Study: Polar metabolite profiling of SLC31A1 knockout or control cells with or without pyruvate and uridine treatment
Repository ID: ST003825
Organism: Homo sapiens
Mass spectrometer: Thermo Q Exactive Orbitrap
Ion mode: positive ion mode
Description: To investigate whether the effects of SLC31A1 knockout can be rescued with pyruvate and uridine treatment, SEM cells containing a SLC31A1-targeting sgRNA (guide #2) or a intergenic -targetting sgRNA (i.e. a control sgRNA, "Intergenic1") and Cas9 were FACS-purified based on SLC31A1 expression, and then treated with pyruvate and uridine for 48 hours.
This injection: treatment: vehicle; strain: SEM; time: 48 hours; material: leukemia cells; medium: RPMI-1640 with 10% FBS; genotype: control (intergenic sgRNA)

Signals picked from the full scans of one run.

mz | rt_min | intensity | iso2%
612.833 | 17.97 | 6.3e5 | -
833.781 | 17.97 | 5.6e5 | -
707.806 | 17.97 | 5.5e5 | -
886.758 | 17.97 | 4.7e5 | -
634.815 | 17.97 | 4.4e5 | -
128.992 | 17.99 | 9.3e5 | -
169.980 | 17.99 | 6.5e5 | -
623.825 | 17.99 | 6.2e5 | -
84.963 | 17.99 | 4.2e5 | -
487.867 | 17.99 | 4.2e5 | -
499.828 | 17.99 | 4.0e5 | -
128.949 | 18.02 | 1.8e6 | -
106.972 | 18.02 | 4.4e5 | -
144.927 | 18.04 | 1.5e6 | -
74.096 | 18.04 | 1.2e6 | -
128.915 | 18.11 | 7.2e5 | -
234.908 | 18.11 | 4.1e5 | -
128.991 | 18.16 | 4.3e5 | -
462.819 | 18.24 | 1.3e6 | 8
568.782 | 18.24 | 5.7e5 | -
502.812 | 18.24 | 5.3e5 | -
502.838 | 18.24 | 4.3e5 | -
290.884 | 18.26 | 6.7e6 | 7
356.855 | 18.26 | 3.4e6 | 7
396.847 | 18.26 | 2.2e6 | 6
418.855 | 18.26 | 7.2e5 | 7
440.837 | 18.26 | 5.5e5 | -
250.892 | 18.29 | 9.4e6 | 8
184.920 | 18.29 | 4.7e6 | -
334.873 | 18.29 | 1.3e6 | -
224.912 | 18.29 | 7.6e5 | -
312.892 | 18.29 | 7.4e5 | -
480.856 | 18.29 | 5.5e5 | -
228.910 | 18.29 | 4.4e5 | -
144.927 | 18.31 | 3.7e7 | 6
94.930 | 18.31 | 6.9e5 | -
268.902 | 18.31 | 6.4e5 | -
372.828 | 18.34 | 1.5e6 | 15
412.821 | 18.34 | 9.9e5 | 13
478.793 | 18.34 | 6.6e5 | 15
